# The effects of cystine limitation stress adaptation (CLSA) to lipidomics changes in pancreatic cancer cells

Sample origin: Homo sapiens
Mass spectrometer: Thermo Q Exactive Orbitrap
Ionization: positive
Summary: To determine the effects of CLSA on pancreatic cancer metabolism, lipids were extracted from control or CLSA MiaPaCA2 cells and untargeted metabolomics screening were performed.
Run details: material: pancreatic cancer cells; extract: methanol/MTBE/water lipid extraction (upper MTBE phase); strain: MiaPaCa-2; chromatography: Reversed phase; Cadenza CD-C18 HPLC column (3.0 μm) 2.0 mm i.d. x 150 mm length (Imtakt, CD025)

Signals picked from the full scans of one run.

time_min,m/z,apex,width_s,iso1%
23.78,446.276,6.2e5,75,-
23.78,227.212,4.4e5,21,-
23.78,306.228,3.7e5,45,-
23.84,760.586,3.9e6,13,46
23.84,876.685,3.2e6,16,51
23.84,826.632,2.7e6,24,57
23.84,374.254,1.9e6,167,32
23.84,346.223,1.7e6,161,-
23.84,346.259,1.5e6,136,-
23.84,786.600,1.0e6,13,-
23.84,732.556,8.7e5,19,-
23.84,460.291,8.7e5,73,-
23.84,758.571,8.2e5,24,-
23.84,181.170,7.2e5,21,-
23.84,408.296,5.9e5,96,-
23.84,744.591,5.8e5,21,-
23.84,153.091,4.5e5,18,-
23.84,300.181,4.4e5,51,-
23.84,376.197,4.4e5,16,-
23.84,520.437,3.9e5,64,-
23.84,466.302,3.8e5,13,-
23.84,379.252,3.5e5,29,-
23.84,241.228,3.3e5,18,-
23.89,832.664,5.2e6,16,49
23.89,792.673,2.8e6,12,43
23.89,869.757,2.7e6,12,56
23.89,883.772,1.9e6,12,61
23.89,897.788,1.5e6,12,-
23.89,666.640,1.2e6,16,54
23.89,968.702,8.1e5,12,59
23.89,476.286,6.2e5,75,-
23.89,848.638,5.6e5,12,-
23.89,276.217,5.3e5,18,-
23.89,552.339,3.9e5,29,-
23.95,318.228,1.1e6,167,-
23.95,506.333,8.4e5,111,-
23.95,386.291,5.7e5,67,-
23.95,164.144,5.1e5,25,-
23.95,421.263,4.4e5,48,-
23.95,155.107,4.4e5,31,-
23.95,410.239,4.1e5,35,-
23.95,465.326,3.8e5,28,-
23.95,882.695,3.7e5,15,-
23.99,872.638,4.2e6,15,58
23.99,674.609,3.6e6,12,61
23.99,648.593,2.5e6,12,-
23.99,762.637,2.1e6,15,41
23.99,758.703,1.9e6,12,59
23.99,836.699,1.3e6,12,70
23.99,708.685,1.2e6,15,-
23.99,716.657,8.5e5,12,-
23.99,374.290,7.2e5,98,-
23.99,260.186,5.7e5,40,-
23.99,314.233,5.4e5,32,-
23.99,280.176,4.0e5,80,-
23.99,300.217,4.0e5,25,-
23.99,566.354,3.6e5,102,-
24.04,846.674,2.5e6,12,61
24.04,624.593,2.4e6,15,42
24.04,856.679,2.3e6,19,60
24.04,809.652,1.9e6,12,-
24.04,430.280,7.1e5,93,-
24.04,377.273,5.6e5,32,-
24.04,276.144,4.8e5,37,-
24.10,810.639,3.6e6,13,50
24.10,784.622,2.4e6,13,-
24.10,735.734,2.2e6,13,70
24.10,904.716,1.6e6,16,66
24.10,974.752,1.3e6,10,-
24.10,295.210,1.1e6,313,-
24.10,372.275,9.7e5,34,-
24.10,693.689,9.2e5,13,-
24.10,660.630,8.4e5,16,-
24.10,945.714,8.4e5,13,-
24.10,171.157,6.6e5,53,-
24.10,626.608,6.5e5,13,-
24.10,570.547,6.3e5,20,-
24.10,414.286,4.3e5,38,-
24.15,581.551,5.3e6,16,46
24.15,668.656,4.7e6,13,38
24.15,680.703,4.6e6,13,57
24.15,654.640,4.5e6,13,49
24.15,652.673,3.5e6,13,-
24.15,666.687,2.3e6,13,50
24.15,1265.846,2.1e6,13,92
24.15,746.606,1.6e6,20,72
24.15,603.533,1.5e6,13,-
24.15,850.669,1.5e6,13,-
24.15,830.663,1.4e6,16,35
24.15,402.249,9.1e5,55,-
24.15,708.652,9.0e5,19,-
24.15,1283.876,8.4e5,13,-
24.15,201.112,4.0e5,42,-
24.20,666.604,5.3e6,13,46
24.20,404.265,2.6e6,118,25
24.20,750.698,2.6e6,13,46
24.20,563.540,7.8e5,13,-
24.20,336.238,7.5e5,109,-
24.20,394.244,6.1e5,48,-
24.20,363.221,5.8e5,38,-
